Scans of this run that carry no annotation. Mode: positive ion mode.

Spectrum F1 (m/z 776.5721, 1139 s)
| m/z | rel. int. |
|---|---|
| 184.084 | 104 |
| 300.228 | 31 |
| 463.267 | 39 |
| 495.362 | 38 |
| 539.615 | 53 |
| 591.649 | 999 |
| 592.878 | 72 |
| 647.334 | 37 |
| 674.308 | 33 |
| 691.363 | 96 |
| 702.720 | 56 |
| 713.967 | 32 |
| 718.453 | 48 |
| 724.630 | 35 |
| 727.575 | 34 |
| 758.698 | 214 |
| 759.600 | 212 |
| 768.057 | 91 |

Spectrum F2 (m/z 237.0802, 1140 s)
| m/z | rel. int. |
|---|---|
| 116.967 | 780 |
| 134.977 | 106 |
| 152.987 | 27 |
| 195.033 | 999 |
| 237.081 | 63 |

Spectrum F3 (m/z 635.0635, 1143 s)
| m/z | rel. int. |
|---|---|
| 170.040 | 36 |
| 170.999 | 77 |
| 248.250 | 29 |
| 364.245 | 26 |
| 367.270 | 35 |
| 421.415 | 39 |
| 434.356 | 24 |
| 493.263 | 30 |
| 516.939 | 31 |
| 529.494 | 29 |
| 550.254 | 32 |
| 574.871 | 23 |
| 576.834 | 38 |
| 579.384 | 217 |
| 597.142 | 31 |
| 616.717 | 132 |
| 617.460 | 999 |
| 618.650 | 56 |

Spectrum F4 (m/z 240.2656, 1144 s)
| m/z | rel. int. |
|---|---|
| 58.051 | 154 |
| 133.115 | 107 |
| 133.990 | 127 |
| 139.116 | 99 |
| 140.162 | 113 |
| 152.027 | 190 |
| 165.112 | 171 |
| 177.097 | 61 |
| 181.208 | 293 |
| 182.129 | 305 |
| 195.169 | 78 |
| 197.166 | 73 |
| 199.980 | 65 |
| 204.216 | 70 |
| 205.203 | 90 |
| 212.190 | 117 |
| 222.211 | 999 |
| 223.124 | 672 |

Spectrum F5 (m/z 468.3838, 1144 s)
| m/z | rel. int. |
|---|---|
| 97.100 | 24 |
| 104.106 | 999 |
| 111.115 | 34 |
| 124.998 | 31 |
| 133.084 | 701 |
| 177.110 | 208 |
| 184.070 | 184 |
| 195.120 | 38 |
| 239.145 | 28 |
| 257.244 | 45 |
| 283.171 | 127 |
| 451.356 | 44 |

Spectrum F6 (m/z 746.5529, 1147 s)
| m/z | rel. int. |
|---|---|
| 124.998 | 23 |
| 131.068 | 21 |
| 133.084 | 368 |
| 177.109 | 78 |
| 184.070 | 999 |
| 463.213 | 90 |
| 465.228 | 32 |

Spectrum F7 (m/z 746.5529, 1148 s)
| m/z | rel. int. |
|---|---|
| 177.092 | 26 |
| 184.073 | 122 |
| 265.153 | 26 |
| 309.248 | 23 |
| 339.385 | 28 |
| 353.109 | 26 |
| 397.158 | 37 |
| 441.236 | 31 |
| 547.319 | 999 |
| 605.607 | 80 |
| 661.152 | 39 |
| 662.086 | 22 |
| 711.477 | 25 |
| 728.527 | 81 |
| 729.583 | 403 |

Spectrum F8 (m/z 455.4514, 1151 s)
| m/z | rel. int. |
|---|---|
| 213.121 | 122 |
| 228.281 | 676 |
| 255.254 | 90 |
| 297.174 | 85 |
| 309.224 | 89 |
| 313.276 | 122 |
| 314.346 | 605 |
| 315.231 | 189 |
| 350.416 | 241 |
| 367.370 | 82 |
| 370.302 | 181 |
| 371.308 | 356 |
| 396.417 | 124 |
| 397.685 | 104 |
| 410.451 | 78 |
| 414.292 | 69 |
| 437.254 | 999 |
| 438.311 | 682 |

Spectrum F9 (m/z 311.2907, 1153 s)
| m/z | rel. int. |
|---|---|
| 95.118 | 95 |
| 111.130 | 123 |
| 123.043 | 97 |
| 125.117 | 110 |
| 134.998 | 91 |
| 137.120 | 246 |
| 149.154 | 82 |
| 151.090 | 999 |
| 163.184 | 119 |
| 165.170 | 342 |
| 169.169 | 86 |
| 179.220 | 209 |
| 191.164 | 260 |
| 193.142 | 88 |
| 205.181 | 230 |
| 233.143 | 351 |
| 275.223 | 847 |
| 293.263 | 849 |

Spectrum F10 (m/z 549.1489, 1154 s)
| m/z | rel. int. |
|---|---|
| 117.050 | 134 |
| 184.141 | 160 |
| 307.335 | 103 |
| 325.270 | 120 |
| 401.238 | 97 |
| 443.315 | 116 |
| 461.245 | 192 |
| 487.342 | 134 |
| 489.548 | 284 |
| 490.740 | 116 |
| 491.424 | 98 |
| 493.312 | 267 |
| 513.449 | 137 |
| 519.248 | 124 |
| 530.512 | 244 |
| 531.399 | 999 |
| 532.236 | 839 |
| 540.347 | 341 |

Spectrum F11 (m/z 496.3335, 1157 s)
| m/z | rel. int. |
|---|---|
| 104.106 | 561 |
| 184.070 | 999 |
| 258.106 | 28 |
| 313.269 | 35 |
| 478.322 | 103 |
| 496.332 | 211 |

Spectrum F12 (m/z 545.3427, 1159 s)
| m/z | rel. int. |
|---|---|
| 425.007 | 29 |
| 460.961 | 22 |
| 485.190 | 174 |
| 486.262 | 999 |
| 487.335 | 177 |
| 503.174 | 22 |
| 508.920 | 21 |
| 510.507 | 23 |
| 527.340 | 83 |
| 528.017 | 66 |

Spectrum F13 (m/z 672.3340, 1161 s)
| m/z | rel. int. |
|---|---|
| 322.387 | 161 |
| 349.060 | 139 |
| 399.316 | 120 |
| 418.267 | 232 |
| 561.129 | 171 |
| 569.190 | 329 |
| 588.122 | 189 |
| 593.003 | 179 |
| 611.580 | 295 |
| 613.648 | 365 |
| 614.555 | 192 |
| 617.356 | 387 |
| 622.769 | 147 |
| 630.212 | 157 |
| 653.413 | 120 |
| 654.280 | 623 |
| 655.412 | 999 |
| 665.221 | 363 |

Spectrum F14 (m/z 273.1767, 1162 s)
| m/z | rel. int. |
|---|---|
| 117.076 | 47 |
| 143.082 | 202 |
| 151.119 | 70 |
| 169.172 | 55 |
| 201.112 | 80 |
| 217.095 | 340 |
| 227.171 | 140 |
| 229.121 | 107 |
| 231.133 | 67 |
| 255.232 | 999 |
| 256.174 | 56 |
| 257.001 | 111 |

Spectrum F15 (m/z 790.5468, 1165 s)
| m/z | rel. int. |
|---|---|
| 271.264 | 30 |
| 273.144 | 72 |
| 315.242 | 29 |
| 353.358 | 30 |
| 359.278 | 30 |
| 591.344 | 93 |
| 605.577 | 577 |
| 606.229 | 34 |
| 623.608 | 27 |
| 685.628 | 27 |
| 729.590 | 26 |
| 731.813 | 31 |
| 744.656 | 69 |
| 747.695 | 27 |
| 754.212 | 23 |
| 771.829 | 30 |
| 772.593 | 55 |
| 773.667 | 999 |

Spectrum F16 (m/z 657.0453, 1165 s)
| m/z | rel. int. |
|---|---|
| 181.024 | 182 |
| 199.128 | 48 |
| 224.002 | 45 |
| 307.106 | 123 |
| 308.109 | 107 |
| 363.168 | 266 |
| 364.170 | 448 |
| 365.174 | 105 |
| 420.234 | 47 |
| 488.125 | 99 |
| 543.185 | 152 |
| 544.186 | 671 |
| 545.185 | 192 |
| 598.953 | 46 |
| 599.248 | 54 |
| 600.247 | 243 |
| 601.248 | 107 |
| 657.044 | 999 |

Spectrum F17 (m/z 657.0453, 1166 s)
| m/z | rel. int. |
|---|---|
| 544.325 | 60 |
| 596.345 | 34 |
| 597.313 | 79 |
| 599.211 | 126 |
| 600.263 | 999 |
| 601.356 | 277 |
| 613.466 | 21 |
| 624.715 | 24 |
| 638.605 | 88 |
| 639.427 | 84 |
| 647.476 | 26 |

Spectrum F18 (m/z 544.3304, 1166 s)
| m/z | rel. int. |
|---|---|
| 104.106 | 92 |
| 146.980 | 678 |
| 339.285 | 323 |
| 361.266 | 42 |
| 485.257 | 999 |
| 544.329 | 288 |

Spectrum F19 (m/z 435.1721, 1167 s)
| m/z | rel. int. |
|---|---|
| 98.983 | 191 |
| 165.029 | 24 |
| 183.039 | 55 |
| 207.172 | 21 |
| 207.973 | 42 |
| 208.981 | 39 |
| 210.947 | 33 |
| 223.975 | 96 |
| 224.976 | 999 |
| 228.999 | 72 |
| 431.140 | 28 |
| 433.155 | 93 |
| 435.172 | 231 |

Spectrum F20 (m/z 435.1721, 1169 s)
| m/z | rel. int. |
|---|---|
| 183.069 | 29 |
| 207.104 | 22 |
| 210.882 | 71 |
| 213.007 | 42 |
| 226.212 | 24 |
| 228.966 | 435 |
| 320.973 | 262 |
| 322.910 | 999 |
| 323.949 | 36 |
| 324.975 | 343 |
| 338.244 | 46 |
| 347.350 | 21 |
| 379.076 | 349 |
| 399.441 | 30 |
| 415.249 | 57 |
| 417.350 | 133 |
| 433.182 | 240 |

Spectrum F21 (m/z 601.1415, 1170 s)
| m/z | rel. int. |
|---|---|
| 244.291 | 117 |
| 262.096 | 462 |
| 273.155 | 106 |
| 274.310 | 132 |
| 311.358 | 128 |
| 372.231 | 102 |
| 375.213 | 109 |
| 415.277 | 811 |
| 421.494 | 143 |
| 502.444 | 120 |
| 540.446 | 124 |
| 542.224 | 602 |
| 544.264 | 173 |
| 560.171 | 172 |
| 568.802 | 134 |
| 582.564 | 836 |
| 583.580 | 999 |
| 584.609 | 114 |

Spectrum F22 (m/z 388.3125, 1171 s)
| m/z | rel. int. |
|---|---|
| 94.954 | 55 |
| 112.133 | 59 |
| 116.883 | 67 |
| 131.166 | 51 |
| 132.042 | 59 |
| 133.084 | 218 |
| 160.025 | 74 |
| 178.036 | 73 |
| 224.198 | 140 |
| 225.211 | 70 |
| 253.832 | 61 |
| 269.244 | 999 |
| 274.251 | 57 |
| 328.955 | 169 |
| 329.954 | 113 |
| 370.258 | 57 |

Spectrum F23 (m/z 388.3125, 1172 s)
| m/z | rel. int. |
|---|---|
| 163.133 | 64 |
| 225.129 | 78 |
| 228.273 | 80 |
| 269.185 | 881 |
| 274.234 | 71 |
| 288.000 | 63 |
| 312.084 | 72 |
| 313.191 | 124 |
| 328.213 | 302 |
| 333.278 | 85 |
| 339.213 | 70 |
| 344.225 | 69 |
| 345.211 | 107 |
| 347.171 | 415 |
| 352.390 | 64 |
| 367.246 | 139 |
| 370.321 | 999 |
| 371.294 | 987 |

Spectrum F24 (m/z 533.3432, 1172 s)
| m/z | rel. int. |
|---|---|
| 103.037 | 93 |
| 105.032 | 98 |
| 133.085 | 37 |
| 146.980 | 44 |
| 158.099 | 31 |
| 193.098 | 168 |
| 259.811 | 32 |
| 304.941 | 39 |
| 348.207 | 32 |
| 359.793 | 31 |
| 375.167 | 127 |
| 376.171 | 221 |
| 391.278 | 103 |
| 392.282 | 999 |
| 432.231 | 168 |
| 453.199 | 65 |
| 474.859 | 41 |
| 488.292 | 79 |

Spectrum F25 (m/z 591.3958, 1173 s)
| m/z | rel. int. |
|---|---|
| 95.085 | 90 |
| 100.982 | 58 |
| 109.100 | 108 |
| 123.991 | 60 |
| 133.084 | 255 |
| 134.088 | 61 |
| 139.132 | 59 |
| 199.221 | 59 |
| 211.871 | 65 |
| 233.962 | 57 |
| 248.205 | 66 |
| 266.026 | 67 |
| 291.229 | 111 |
| 351.131 | 999 |
| 355.695 | 63 |
| 471.181 | 127 |
| 479.656 | 65 |
| 539.565 | 73 |

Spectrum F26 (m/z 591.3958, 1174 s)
| m/z | rel. int. |
|---|---|
| 363.100 | 23 |
| 442.438 | 36 |
| 471.277 | 113 |
| 472.321 | 31 |
| 531.263 | 24 |
| 533.352 | 999 |
| 573.445 | 93 |
| 574.373 | 192 |
| 575.239 | 23 |
| 582.695 | 30 |

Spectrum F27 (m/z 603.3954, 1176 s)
| m/z | rel. int. |
|---|---|
| 93.069 | 146 |
| 95.084 | 521 |
| 97.075 | 146 |
| 97.100 | 139 |
| 104.106 | 671 |
| 107.084 | 110 |
| 109.100 | 386 |
| 121.099 | 187 |
| 135.115 | 205 |
| 146.980 | 193 |
| 219.172 | 119 |
| 220.175 | 81 |
| 251.758 | 71 |
| 273.175 | 155 |
| 427.333 | 235 |
| 459.242 | 999 |
| 490.550 | 61 |
| 592.322 | 65 |

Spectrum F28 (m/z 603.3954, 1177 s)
| m/z | rel. int. |
|---|---|
| 262.081 | 146 |
| 265.293 | 195 |
| 319.391 | 146 |
| 353.143 | 315 |
| 415.380 | 187 |
| 485.357 | 216 |
| 503.509 | 138 |
| 518.308 | 999 |
| 529.318 | 354 |
| 544.360 | 186 |
| 545.357 | 169 |
| 546.232 | 159 |
| 547.363 | 130 |
| 557.455 | 169 |
| 567.434 | 340 |
| 575.202 | 191 |
| 585.646 | 442 |
| 594.416 | 197 |

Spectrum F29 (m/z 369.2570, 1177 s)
| m/z | rel. int. |
|---|---|
| 95.084 | 24 |
| 106.085 | 610 |
| 107.088 | 106 |
| 109.099 | 19 |
| 123.114 | 14 |
| 149.042 | 15 |
| 160.989 | 15 |
| 175.003 | 25 |
| 287.127 | 64 |
| 305.136 | 31 |
| 307.260 | 65 |
| 308.261 | 84 |
| 327.073 | 522 |
| 351.303 | 23 |
| 369.256 | 999 |

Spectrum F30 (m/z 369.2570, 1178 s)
| m/z | rel. int. |
|---|---|
| 106.078 | 81 |
| 107.142 | 31 |
| 239.155 | 20 |
| 281.200 | 28 |
| 308.357 | 36 |
| 309.306 | 99 |
| 313.148 | 60 |
| 323.203 | 21 |
| 327.104 | 232 |
| 328.148 | 999 |
| 351.275 | 410 |
| 352.258 | 44 |

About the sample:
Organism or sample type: Homo sapiens
Instrument: LTQ Orbitrap Velos
Treatment: pandemic H1N1 influenza virus (Cal04)
Method: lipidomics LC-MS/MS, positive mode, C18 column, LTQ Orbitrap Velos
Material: cultured lung cells, lipid extract
Extract: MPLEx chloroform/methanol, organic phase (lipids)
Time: 48 h
Strain: Calu-3
Title: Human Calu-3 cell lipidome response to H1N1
